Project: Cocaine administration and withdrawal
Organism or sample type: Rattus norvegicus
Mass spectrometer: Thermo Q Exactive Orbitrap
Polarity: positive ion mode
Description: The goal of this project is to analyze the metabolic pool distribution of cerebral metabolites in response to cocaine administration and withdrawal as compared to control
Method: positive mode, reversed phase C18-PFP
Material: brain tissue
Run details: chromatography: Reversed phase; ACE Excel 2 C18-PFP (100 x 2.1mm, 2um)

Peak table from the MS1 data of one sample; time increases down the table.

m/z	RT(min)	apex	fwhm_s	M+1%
992.5	4.28	2.8e4	3	-
538.3	4.29	1.0e5	2	-
520.7	4.29	6.7e4	3	-
533.1	4.29	3.2e4	3	-
527.5	4.29	2.9e4	3	-
539.4	4.30	6.3e4	2	-
207.0	4.30	5.7e4	4	-
532.2	4.30	5.3e4	2	-
797.6	4.30	2.9e4	3	62
204.8	4.30	1.1e5	14	-
394.4	4.30	2.7e4	2	-
897.9	4.30	2.7e4	3	-
554.2	4.31	7.0e4	2	-
535.5	4.31	6.7e4	3	-
866.6	4.31	5.5e4	3	-
540.9	4.31	4.7e4	4	-
819.6	4.31	4.2e4	2	-
959.5	4.31	3.1e4	3	87
546.8	4.32	7.1e4	2	55
541.3	4.32	7.0e4	4	22
963.7	4.32	3.3e4	3	-
865.1	4.32	3.3e4	1	-
954.3	4.32	3.0e4	4	55
946.2	4.32	6.2e4	4	-
938.6	4.32	4.2e4	3	-
953.8	4.32	4.0e4	3	-
568.8	4.33	7.6e4	3	-
95.1	4.33	7.2e4	4	-
555.6	4.33	6.6e4	3	-
561.4	4.33	5.3e4	3	-
550.0	4.33	5.3e4	2	40
175.0	4.33	4.9e4	66	-
938.3	4.33	3.4e4	4	-
282.4	4.33	3.2e4	3	-
944.0	4.34	3.9e4	5	-
562.4	4.34	3.3e4	2	-
564.2	4.34	2.9e4	2	-
233.2	4.35	3.2e4	11	-
570.6	4.35	6.7e4	3	-
576.1	4.35	6.2e4	2	41
583.6	4.35	6.1e4	2	-
564.9	4.35	4.4e4	2	-
950.1	4.35	4.3e4	5	53
231.0	4.35	4.2e4	4	-
863.6	4.35	3.4e4	4	-
577.7	4.35	2.8e4	3	-
937.9	4.35	2.8e4	3	-
916.4	4.36	8.1e4	3	-
988.0	4.36	8.0e4	3	-
242.0	4.36	7.8e4	2	-
930.9	4.36	6.8e4	3	76
994.6	4.36	3.3e4	5	79
928.7	4.37	9.6e4	2	68
923.9	4.37	5.8e4	3	-
998.4	4.37	5.2e4	5	58
585.0	4.37	5.2e4	2	31
598.3	4.37	4.8e4	3	-
452.2	4.37	4.7e4	3	-
997.3	4.37	4.7e4	5	-
865.7	4.37	4.5e4	4	78
579.6	4.37	4.4e4	3	-
933.7	4.37	4.3e4	3	85
590.8	4.37	4.2e4	3	-
994.3	4.37	3.8e4	4	68
854.5	4.37	3.7e4	3	-
932.3	4.37	3.7e4	5	-
885.9	4.37	3.1e4	2	-
943.0	4.37	3.1e4	4	-
248.1	4.37	2.9e4	3	-
947.5	4.37	2.7e4	4	-
927.7	4.38	9.5e4	3	-
936.2	4.38	5.6e4	4	42
986.9	4.38	5.1e4	3	-
926.6	4.38	5.0e4	4	-
999.2	4.38	4.4e4	4	-
983.9	4.38	4.3e4	3	-
330.0	4.38	4.1e4	6	-
855.1	4.38	4.0e4	4	-
880.9	4.38	3.2e4	2	-
879.7	4.38	3.1e4	2	-
876.7	4.38	3.1e4	3	40
453.3	4.38	2.8e4	2	-
592.7	4.38	2.8e4	3	-
952.7	4.38	2.7e4	4	-
785.2	4.38	6.6e4	1	-
462.9	4.38	6.1e4	2	-
926.9	4.38	5.1e4	4	-
613.3	4.38	4.2e4	2	-
976.4	4.38	4.1e4	3	-
599.7	4.38	3.7e4	3	46
585.3	4.38	3.7e4	3	44
908.3	4.38	3.1e4	2	-
697.4	4.38	2.7e4	3	-
991.8	4.39	6.5e4	2	63
606.5	4.39	4.0e4	3	-
464.1	4.39	3.9e4	2	-
923.3	4.39	3.3e4	3	-
844.3	4.39	2.9e4	4	-
611.5	4.40	1.1e5	2	44
980.4	4.40	3.2e4	7	-
608.7	4.40	2.8e4	4	-
625.8	4.41	9.1e4	2	-
989.2	4.41	7.1e4	5	-
474.0	4.41	5.7e4	2	-
627.4	4.41	3.6e4	3	47
997.7	4.41	3.6e4	4	-
456.9	4.41	3.3e4	2	38
836.6	4.41	3.0e4	3	-
614.9	4.41	2.7e4	3	-
935.7	4.41	4.7e4	2	-
614.3	4.41	4.3e4	2	-
475.1	4.41	3.6e4	2	-
619.9	4.41	3.3e4	3	-
640.6	4.42	9.5e4	2	-
485.0	4.42	7.5e4	2	-
983.4	4.42	6.6e4	3	-
486.3	4.42	6.0e4	3	47
634.9	4.42	4.2e4	2	61
971.5	4.43	1.1e5	2	-
982.8	4.43	6.7e4	6	71
988.7	4.43	6.1e4	5	-
206.8	4.43	5.5e4	7	-
984.9	4.43	5.2e4	6	56
978.0	4.43	4.8e4	3	-
629.1	4.43	3.3e4	3	48
991.3	4.43	3.2e4	2	-
481.0	4.43	3.0e4	3	-
467.5	4.43	2.6e4	4	-
970.7	4.43	6.8e4	3	-
952.4	4.43	3.4e4	3	-
491.6	4.43	2.8e4	3	-
655.3	4.44	9.2e4	2	-
496.0	4.44	6.8e4	3	-
290.2	4.44	5.0e4	2	-
951.7	4.44	5.0e4	2	-
497.2	4.44	4.3e4	2	-
478.8	4.44	4.2e4	2	-
899.9	4.44	3.8e4	3	-
656.8	4.44	3.6e4	2	-
819.5	4.44	3.3e4	5	-
842.8	4.44	3.3e4	4	-
649.6	4.44	3.1e4	2	57
483.2	4.44	3.0e4	2	-
851.1	4.44	2.8e4	4	-
858.7	4.44	2.7e4	3	-
507.0	4.45	7.6e4	2	-
204.2	4.45	7.6e4	10	-
995.4	4.45	5.5e4	2	-
933.2	4.45	5.4e4	2	35
851.4	4.45	4.0e4	3	44
945.9	4.45	3.9e4	2	88
878.9	4.45	3.8e4	2	55
884.8	4.45	3.6e4	3	55
671.7	4.45	3.1e4	2	-
853.4	4.45	3.1e4	3	-
783.1	4.45	3.0e4	2	-
498.4	4.45	3.0e4	3	-
236.1	4.45	2.9e4	4	-
777.9	4.45	2.9e4	3	-
796.2	4.45	2.9e4	4	56
702.3	4.45	2.8e4	4	-
889.5	4.45	2.7e4	4	-
670.0	4.45	7.4e4	2	-
721.6	4.45	6.1e4	3	50
788.9	4.45	4.9e4	3	-
938.5	4.45	4.9e4	2	60
494.0	4.45	4.5e4	2	-
490.0	4.45	4.2e4	3	-
775.7	4.45	4.0e4	3	69
944.4	4.45	3.8e4	4	-
877.0	4.45	3.7e4	2	-
856.8	4.45	3.6e4	2	-
886.4	4.45	3.4e4	2	-
951.0	4.45	3.3e4	2	-
770.6	4.45	3.1e4	2	-
868.9	4.45	2.8e4	6	-
92.5	4.45	2.8e4	4	-
787.9	4.45	2.8e4	2	-
940.0	4.45	2.7e4	4	82
758.6	4.45	2.7e4	3	-
465.4	4.46	9.0e4	2	25
865.6	4.46	7.2e4	2	27
803.4	4.46	6.9e4	3	47
809.2	4.46	6.4e4	3	56
871.0	4.46	5.9e4	4	-
884.4	4.46	4.6e4	2	43
283.9	4.46	4.5e4	3	-
811.1	4.46	4.4e4	3	-
820.2	4.46	4.4e4	2	-
806.1	4.46	3.9e4	4	-
883.4	4.46	3.6e4	4	-
832.5	4.46	3.2e4	4	-
783.9	4.46	3.1e4	2	-
873.3	4.46	3.0e4	3	-
953.2	4.46	3.0e4	2	-
848.0	4.46	2.8e4	5	-
504.9	4.46	2.7e4	2	38
798.1	4.47	1.0e5	3	31
247.2	4.47	9.5e4	2	-
818.6	4.47	4.6e4	2	-
